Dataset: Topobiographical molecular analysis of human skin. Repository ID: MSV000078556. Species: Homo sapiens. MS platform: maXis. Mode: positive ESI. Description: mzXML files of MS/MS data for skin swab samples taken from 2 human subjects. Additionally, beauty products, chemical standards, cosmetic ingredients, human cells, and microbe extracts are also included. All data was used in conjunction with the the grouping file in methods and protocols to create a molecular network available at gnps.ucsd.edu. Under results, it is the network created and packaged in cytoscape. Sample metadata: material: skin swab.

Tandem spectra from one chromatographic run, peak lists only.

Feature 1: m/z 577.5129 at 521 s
{"msms": [[115.1132, 34], [117.0905, 20], [118.0947, 11], [143.0704, 9], [173.1536, 50], [175.1300, 15], [203.1659, 9], [227.1965, 15], [231.1948, 18], [233.1726, 27], [234.1783, 13], [241.2020, 15], [261.1062, 21], [262.1152, 10], [269.7218, 13], [272.1960, 13], [291.2116, 10], [298.7385, 11], [330.2360, 13], [337.1050, 36], [338.1113, 12], [365.1392, 33], [366.1357, 9], [405.3362, 9], [466.8451, 9], [568.9302, 100], [569.4371, 73], [569.9365, 38], [570.4399, 12], [571.4111, 37], [571.9139, 19], [574.4039, 10], [575.4125, 18]]}

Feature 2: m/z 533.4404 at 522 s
{"msms": [[103.0922, 43], [109.1046, 37], [149.0973, 57], [153.0735, 51], [163.0869, 39], [167.1003, 41], [173.1494, 47], [227.1207, 43], [230.2025, 49], [256.2660, 39], [269.2277, 39], [284.2971, 100], [309.3141, 49], [331.1794, 41], [354.4012, 55], [362.3054, 47], [407.3201, 45], [407.9383, 39], [425.4345, 47], [433.3740, 47], [489.4123, 41], [495.2402, 45], [495.3881, 39], [496.4002, 49], [497.6059, 47], [529.3434, 51], [530.3999, 49], [531.4233, 29], [531.4865, 47]]}

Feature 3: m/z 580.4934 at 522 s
{"msms": [[106.0833, 5], [115.1095, 13], [173.1534, 23], [214.1513, 5], [231.1934, 5], [243.1694, 15], [251.1545, 6], [267.1548, 11], [269.7148, 5], [291.2133, 6], [298.7345, 8], [301.7188, 11], [313.2050, 5], [348.2790, 9], [359.2689, 6], [365.7918, 6], [389.2859, 6], [463.3633, 7], [536.5773, 9], [568.9335, 37], [569.4330, 29], [569.9348, 33], [570.4299, 17], [571.4088, 17], [571.9112, 16], [572.4100, 11], [577.1517, 6], [577.4446, 66], [577.9478, 100], [578.4455, 48], [578.5053, 7], [578.9461, 18]]}

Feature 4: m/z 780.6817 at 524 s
{"msms": [[115.0742, 61], [115.1098, 51], [117.0890, 70], [135.0894, 33], [153.0588, 35], [173.1584, 32], [174.1576, 36], [186.1266, 33], [217.0851, 32], [227.1688, 33], [232.1962, 54], [255.2328, 49], [283.2644, 62], [284.3034, 39], [285.1791, 42], [337.1188, 45], [358.0679, 39], [365.1328, 100], [447.3136, 32], [495.7804, 32], [525.3211, 35], [558.3727, 33], [615.4781, 43], [733.5920, 33], [760.5354, 45], [772.0876, 39], [772.5726, 42], [777.5214, 64], [777.6108, 33], [777.7341, 33], [778.1468, 35], [778.6254, 58], [778.6456, 72]]}

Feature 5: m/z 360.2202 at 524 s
{"msms": [[75.0269, 2], [105.0337, 38], [106.0376, 4], [125.8921, 2], [132.9373, 2], [141.0963, 2], [147.0457, 2], [158.9317, 2], [163.0754, 100], [164.0777, 10], [165.0785, 2], [200.8571, 2], [240.9378, 2], [269.1398, 2], [306.1778, 3], [323.2133, 3]]}

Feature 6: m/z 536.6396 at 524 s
{"msms": [[119.0886, 18], [123.1211, 20], [135.1172, 18], [142.1232, 18], [173.1322, 21], [186.1835, 20], [211.1326, 19], [221.1201, 19], [222.1531, 22], [226.2198, 19], [229.1931, 19], [264.2659, 18], [277.2239, 19], [284.2939, 100], [285.2944, 23], [308.1509, 20], [337.0952, 25], [338.1003, 20], [365.1324, 15], [375.2104, 19], [381.2156, 19], [383.3576, 18], [454.3088, 18], [499.4441, 18], [513.6068, 32], [520.5084, 19], [521.4910, 18], [522.3904, 19], [533.3652, 15], [533.6801, 18], [534.4061, 19]]}

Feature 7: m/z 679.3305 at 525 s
{"msms": [[117.0909, 2], [119.0821, 2], [121.1041, 2], [177.1105, 2], [180.0438, 2], [203.1701, 3], [213.1017, 2], [226.8871, 2], [227.1298, 2], [241.2126, 4], [283.2659, 2], [285.2664, 3], [296.1823, 2], [328.3271, 2], [331.3242, 2], [336.9066, 2], [337.1037, 60], [338.1088, 14], [338.1633, 2], [365.1365, 100], [366.1392, 35], [367.1429, 6], [368.1411, 2], [438.8343, 2], [582.3802, 2], [601.5364, 2], [644.5291, 2], [662.5991, 3], [675.5942, 3], [676.6080, 3], [677.6058, 3]]}

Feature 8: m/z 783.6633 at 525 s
{"msms": [[115.1128, 20], [117.0945, 15], [141.1151, 7], [173.1536, 13], [174.1530, 9], [232.1994, 9], [233.1677, 7], [289.1820, 7], [315.0722, 7], [365.1344, 17], [381.1417, 8], [385.8102, 7], [419.2889, 7], [468.3329, 8], [499.3144, 8], [517.3943, 7], [540.4396, 7], [588.5286, 10], [619.4429, 10], [626.8831, 9], [646.5346, 7], [740.1496, 8], [772.5770, 13], [779.6667, 8], [779.8702, 14], [779.9202, 8], [780.5925, 86], [780.9874, 7], [781.0896, 100], [781.5939, 70], [781.6836, 11], [781.8519, 7], [782.0898, 26]]}

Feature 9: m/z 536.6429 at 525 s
{"msms": [[102.0914, 35], [146.0732, 33], [212.2000, 33], [215.2113, 33], [217.1348, 45], [256.2565, 40], [257.1517, 35], [265.2461, 37], [270.3120, 33], [277.2200, 30], [284.2939, 100], [285.3015, 50], [292.3146, 42], [311.1773, 33], [353.9000, 33], [365.0925, 33], [365.1343, 37], [431.3153, 37], [493.3881, 35], [502.5013, 37]]}

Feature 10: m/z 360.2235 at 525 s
{"msms": [[98.8607, 3], [105.0337, 35], [105.0700, 3], [106.0362, 2], [115.9889, 2], [156.9776, 2], [158.9618, 3], [163.0758, 100], [164.0456, 3], [164.0790, 11], [207.1501, 2], [212.0523, 2], [277.1874, 2]]}

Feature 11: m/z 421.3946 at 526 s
{"msms": [[107.0871, 7], [109.1011, 7], [121.0975, 11], [123.1144, 8], [131.0845, 7], [133.0991, 12], [137.0981, 9], [145.1014, 13], [147.1179, 7], [150.9799, 8], [159.1157, 10], [175.1494, 21], [176.1460, 7], [178.2156, 7], [180.1852, 9], [191.1374, 8], [191.1793, 12], [193.1589, 7], [199.1464, 9], [202.1388, 7], [204.1903, 7], [207.1770, 7], [213.1655, 8], [217.1588, 100], [217.1921, 11], [218.1634, 22], [219.1687, 8], [257.1931, 7], [270.2204, 8], [319.2362, 8], [325.2519, 12], [326.2408, 8], [337.1042, 18], [338.1152, 13], [377.3206, 9], [403.3286, 17]]}

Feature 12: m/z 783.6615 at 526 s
{"msms": [[95.0859, 7], [115.1138, 11], [117.0919, 21], [137.1074, 8], [173.1502, 22], [175.1604, 13], [231.1935, 21], [232.1987, 10], [233.1710, 11], [233.2261, 7], [265.9071, 7], [277.2283, 7], [298.7405, 8], [309.1743, 7], [337.0994, 11], [338.1098, 10], [365.1360, 13], [369.2593, 7], [445.3307, 8], [619.4081, 7], [765.5826, 9], [775.0412, 12], [780.5924, 100], [780.9142, 7], [781.0945, 91], [781.5874, 85], [782.0950, 27]]}

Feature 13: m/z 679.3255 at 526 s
{"msms": [[93.0704, 3], [121.0997, 2], [133.1024, 3], [174.1409, 3], [175.1370, 3], [177.1502, 2], [209.1150, 3], [221.1288, 3], [231.1914, 2], [239.1695, 3], [241.2094, 2], [271.1757, 3], [273.2062, 3], [283.2607, 7], [284.2094, 3], [301.2121, 3], [301.7240, 3], [320.8618, 2], [337.1055, 49], [338.1088, 9], [339.1050, 3], [358.9901, 3], [361.2451, 3], [365.1361, 100], [366.1380, 22], [367.1405, 10], [407.3579, 3], [446.8215, 3], [447.1999, 3], [449.3763, 3], [470.3918, 3], [472.8574, 3], [517.3851, 3], [597.9525, 2], [676.6033, 4], [677.5401, 4]]}

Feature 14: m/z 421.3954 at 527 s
{"msms": [[95.0820, 12], [105.0292, 8], [107.0850, 16], [109.1005, 14], [123.1166, 8], [131.0891, 7], [133.1069, 10], [144.0925, 9], [147.1173, 12], [152.0568, 7], [161.1350, 9], [167.0823, 7], [171.1385, 8], [175.1107, 7], [187.1397, 8], [196.1202, 8], [199.1596, 10], [200.1520, 9], [202.1363, 13], [207.1741, 18], [210.1485, 9], [213.1655, 7], [217.1585, 100], [218.1629, 12], [237.1596, 7], [243.1776, 7], [245.1845, 7], [265.1974, 15], [266.0854, 9], [266.2022, 7], [267.2088, 7], [307.2509, 12], [325.2544, 8], [326.2501, 9], [337.0985, 17], [403.3351, 14]]}

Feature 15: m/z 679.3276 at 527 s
{"msms": [[105.0700, 2], [111.0824, 2], [112.0885, 2], [121.1035, 2], [214.1540, 3], [217.1201, 2], [233.1775, 2], [255.2072, 2], [265.8876, 2], [267.1673, 2], [268.8331, 2], [269.7108, 3], [283.2580, 6], [284.2664, 2], [289.2299, 2], [299.2286, 2], [331.2554, 2], [337.1045, 55], [338.1038, 11], [339.1192, 6], [363.2452, 2], [364.3367, 2], [365.1348, 100], [365.4306, 2], [366.1358, 45], [367.1376, 6], [413.3818, 2], [423.3700, 2], [435.3299, 2], [571.4009, 2], [662.5938, 3], [675.4714, 3], [676.6089, 3], [677.4506, 3]]}

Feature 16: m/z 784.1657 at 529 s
{"msms": [[101.0933, 4], [115.1130, 5], [117.0907, 13], [157.1196, 5], [173.1532, 10], [203.1546, 4], [215.1238, 4], [231.1964, 6], [234.1776, 4], [260.2389, 6], [261.2170, 4], [261.7186, 4], [283.2651, 6], [307.2729, 4], [311.2182, 5], [337.1029, 10], [365.1320, 5], [471.3047, 16], [472.3288, 5], [481.3437, 4], [483.3524, 4], [503.3575, 5], [768.5928, 4], [772.0777, 5], [772.5812, 6], [773.0787, 8], [775.0546, 4], [780.5312, 5], [780.5925, 56], [781.0947, 100], [781.2344, 4], [781.5930, 39], [781.6989, 6], [782.1016, 37], [782.5925, 15]]}

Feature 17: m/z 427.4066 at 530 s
{"msms": [[107.0481, 5], [110.1018, 5], [111.1223, 5], [123.1164, 5], [131.0836, 6], [145.1037, 5], [149.1362, 5], [158.0706, 6], [165.1655, 5], [168.1868, 5], [173.0976, 8], [175.1474, 6], [177.0444, 9], [184.1193, 5], [192.1560, 5], [211.1437, 6], [215.1764, 7], [233.1534, 5], [243.2055, 5], [255.2360, 5], [257.1869, 5], [269.1921, 8], [270.1975, 8], [271.2544, 5], [299.2357, 5], [325.2505, 5], [333.0240, 5], [361.0729, 5], [371.3575, 5], [377.2391, 7], [407.3485, 5], [409.3480, 100], [410.3504, 24], [410.4202, 6], [411.3531, 15], [425.2813, 12]]}

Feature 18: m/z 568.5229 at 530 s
{"msms": [[99.0428, 6], [109.0985, 5], [121.1020, 6], [125.0985, 9], [135.0918, 7], [141.1147, 5], [152.8449, 7], [156.9851, 5], [165.0965, 7], [167.1055, 7], [168.1121, 6], [183.1016, 17], [191.1101, 9], [195.1010, 22], [196.1075, 5], [212.8958, 6], [213.1120, 9], [214.1131, 10], [232.1707, 5], [235.1706, 12], [239.0835, 6], [246.1258, 7], [252.1293, 6], [259.1690, 17], [261.1111, 5], [277.1808, 26], [278.1820, 11], [295.1899, 100], [296.1952, 8], [297.2033, 7], [298.1979, 6], [327.2042, 5], [367.3224, 5], [491.4337, 6], [525.2946, 7], [539.5204, 6]]}

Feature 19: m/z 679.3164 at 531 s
{"msms": [[337.1051, 40], [338.1076, 14], [365.1364, 100], [366.1399, 24], [367.1418, 2], [551.3304, 4], [607.3853, 3], [675.4791, 2], [677.4830, 3]]}

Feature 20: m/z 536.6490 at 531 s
{"msms": [[102.0894, 31], [107.9613, 24], [116.1110, 26], [117.0707, 29], [133.1002, 30], [135.1143, 28], [141.0916, 31], [141.1128, 29], [145.1064, 31], [151.1095, 25], [223.1946, 26], [227.1958, 25], [235.1340, 24], [237.1537, 24], [277.2107, 26], [280.2214, 24], [284.2957, 100], [285.2959, 49], [291.2144, 29], [311.1669, 25], [325.3043, 29], [337.1039, 25], [365.1364, 24], [367.1393, 23], [406.2376, 34], [447.3263, 24], [493.3980, 20], [521.5683, 24], [533.8410, 26], [534.4614, 31], [534.5027, 24]]}

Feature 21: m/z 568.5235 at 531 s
{"msms": [[107.0871, 5], [111.0866, 4], [125.0578, 4], [125.0955, 11], [126.0631, 5], [133.1007, 6], [139.1090, 5], [141.1169, 7], [153.0924, 6], [167.1064, 10], [170.0951, 4], [178.1281, 4], [181.1287, 4], [183.0981, 11], [184.1138, 4], [191.1062, 5], [193.1273, 6], [195.1015, 18], [197.1128, 4], [203.1405, 4], [205.1233, 4], [217.0763, 4], [219.2289, 5], [221.1940, 5], [231.1508, 5], [259.1718, 9], [269.2637, 5], [277.1796, 36], [278.1835, 6], [279.1956, 7], [293.1754, 6], [295.1902, 100], [296.1949, 9], [309.2874, 6], [317.1699, 6], [397.3539, 5]]}

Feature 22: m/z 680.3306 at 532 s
{"msms": [[119.0843, 2], [145.1039, 2], [146.1116, 2], [169.1319, 3], [175.1236, 2], [195.1414, 2], [214.1533, 2], [223.0935, 2], [243.1744, 2], [269.7195, 2], [281.2441, 2], [282.2821, 2], [283.2571, 3], [284.2610, 4], [301.2170, 2], [319.2505, 2], [327.0795, 3], [337.1052, 59], [338.1104, 18], [356.8048, 2], [365.1355, 100], [366.1390, 19], [367.1411, 3], [383.1407, 4], [439.2010, 7], [482.3737, 2], [483.3218, 2], [495.2646, 3], [516.8111, 2], [662.6087, 3], [663.4523, 7], [664.4504, 8], [665.4832, 2], [677.4871, 3], [677.6255, 3], [678.4926, 3]]}

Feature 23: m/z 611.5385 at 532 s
{"msms": [[95.0433, 5], [97.0993, 5], [115.1094, 6], [119.0837, 4], [123.1189, 7], [135.0825, 5], [147.1138, 5], [149.1309, 5], [173.1282, 4], [173.1549, 7], [175.1526, 4], [185.1308, 4], [203.1696, 3], [205.1964, 9], [206.1897, 4], [215.1816, 3], [224.1520, 5], [225.1676, 7], [227.1730, 5], [233.1750, 4], [243.1759, 9], [244.1800, 4], [265.2591, 4], [272.1917, 7], [277.2137, 5], [285.2240, 16], [286.2277, 5], [295.2260, 8], [416.3505, 4], [423.3616, 100], [424.3653, 25], [425.3691, 4], [559.4700, 6], [577.4918, 4], [608.9376, 4], [609.4446, 8]]}

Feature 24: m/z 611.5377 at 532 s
{"msms": [[107.0836, 5], [109.1032, 4], [115.1111, 6], [119.0829, 4], [123.1172, 3], [149.0953, 4], [173.1540, 4], [197.1323, 3], [205.1931, 2], [214.1556, 9], [231.1953, 4], [233.1708, 3], [241.1949, 3], [243.1751, 3], [272.1974, 4], [272.7039, 3], [277.2150, 8], [283.2703, 3], [285.2190, 5], [295.2231, 7], [296.2321, 4], [301.2158, 5], [309.2827, 3], [311.1842, 3], [327.2735, 3], [337.1100, 5], [339.2918, 3], [365.1379, 2], [423.3621, 100], [424.3644, 41], [425.3722, 6], [426.3739, 3], [579.4872, 3], [600.4200, 3], [608.9427, 4], [609.4484, 7]]}

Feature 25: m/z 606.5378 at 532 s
{"msms": [[115.1127, 13], [118.0904, 15], [137.0981, 15], [173.1527, 31], [175.1340, 23], [195.1163, 13], [231.1945, 18], [233.1744, 30], [241.1970, 13], [243.1805, 13], [249.1167, 16], [261.1096, 25], [267.1577, 22], [272.1947, 13], [288.1650, 14], [327.7587, 15], [337.1056, 21], [365.1327, 21], [405.3001, 14], [423.3615, 55], [473.3503, 13], [482.8933, 13], [597.9504, 100], [598.4578, 36], [598.6332, 14], [598.9533, 40], [600.4338, 44], [600.9211, 25], [601.9410, 15], [603.4792, 20], [604.4969, 15]]}

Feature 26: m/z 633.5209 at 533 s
{"msms": [[94.0649, 23], [109.0694, 30], [115.1189, 25], [116.0766, 24], [141.1151, 22], [173.1635, 22], [202.1695, 22], [215.1266, 25], [220.2132, 27], [230.1632, 29], [239.2494, 23], [243.0967, 23], [271.2640, 25], [281.2478, 35], [283.2623, 100], [285.2797, 23], [294.9243, 24], [295.2761, 22], [302.1800, 25], [309.2791, 27], [310.2134, 23], [321.1101, 27], [329.2139, 25], [337.3409, 28], [338.1083, 23], [376.2123, 28], [378.2320, 22], [396.3669, 25], [425.3714, 34], [445.3558, 25], [491.3893, 24], [597.4517, 26], [615.5443, 22], [618.5671, 26], [630.4711, 22], [631.4537, 51]]}

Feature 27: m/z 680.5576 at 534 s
{"msms": [[121.1019, 2], [212.1755, 2], [222.0554, 2], [233.1712, 3], [245.1410, 2], [251.0468, 3], [298.7444, 2], [299.2391, 5], [307.1037, 4], [327.0779, 14], [329.0865, 3], [337.1049, 47], [338.1072, 7], [339.1086, 4], [342.2561, 2], [365.1355, 100], [365.2051, 3], [366.1384, 27], [367.1353, 4], [383.1441, 23], [384.1433, 5], [386.2869, 2], [423.3546, 3], [439.2049, 15], [440.2129, 4], [495.2642, 5], [496.2603, 5], [570.9403, 2], [607.3794, 6], [663.4536, 32], [663.6111, 3], [664.4577, 17], [665.4609, 5], [666.4623, 3], [677.6161, 2], [678.4956, 2]]}

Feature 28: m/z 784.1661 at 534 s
{"msms": [[115.1113, 12], [117.0904, 9], [173.1522, 16], [175.1308, 4], [231.1978, 10], [233.1755, 8], [269.7199, 5], [272.2037, 3], [290.2413, 4], [337.7576, 3], [365.1346, 10], [369.2635, 6], [371.2416, 3], [428.3062, 3], [453.3629, 3], [471.3488, 6], [487.3110, 4], [617.4689, 3], [677.4646, 3], [735.6561, 3], [772.0617, 4], [773.1007, 3], [780.5941, 51], [780.6810, 3], [781.0940, 100], [781.5924, 59], [782.0933, 24], [782.5960, 13]]}

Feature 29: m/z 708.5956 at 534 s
{"msms": [[125.0925, 3], [135.1195, 3], [143.9876, 3], [163.0717, 3], [166.1277, 3], [187.1452, 3], [189.0814, 3], [233.0774, 3], [245.1379, 3], [251.0506, 3], [269.2420, 5], [299.7209, 3], [312.2907, 3], [323.2956, 3], [327.0767, 12], [365.1357, 100], [365.8604, 3], [366.1392, 20], [366.1990, 3], [367.1414, 7], [370.1821, 3], [383.1415, 15], [393.2426, 3], [395.3351, 3], [439.2012, 15], [440.2063, 7], [495.2600, 8], [497.2758, 3], [505.3938, 3], [607.3851, 4], [643.5249, 3], [663.4534, 22], [664.4604, 6], [704.6359, 3], [705.5057, 5], [706.4882, 6]]}

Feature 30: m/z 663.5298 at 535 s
{"msms": [[99.1159, 15], [115.1109, 15], [117.0947, 18], [121.0385, 15], [147.1155, 24], [191.1127, 15], [193.1301, 15], [215.1500, 17], [243.1735, 15], [251.0439, 33], [283.2617, 16], [301.2216, 16], [301.7171, 17], [307.1847, 15], [327.0777, 100], [328.0778, 30], [329.0793, 23], [365.1336, 16], [383.1403, 64], [384.1431, 54], [393.2937, 17], [397.7859, 15], [411.3671, 23], [421.3025, 16], [439.2017, 79], [440.2083, 24], [463.3333, 17], [495.2735, 17], [521.8586, 19], [551.3300, 24], [553.3459, 28], [607.3854, 65], [609.3963, 29], [621.4451, 17], [661.4550, 32], [661.5096, 37]]}
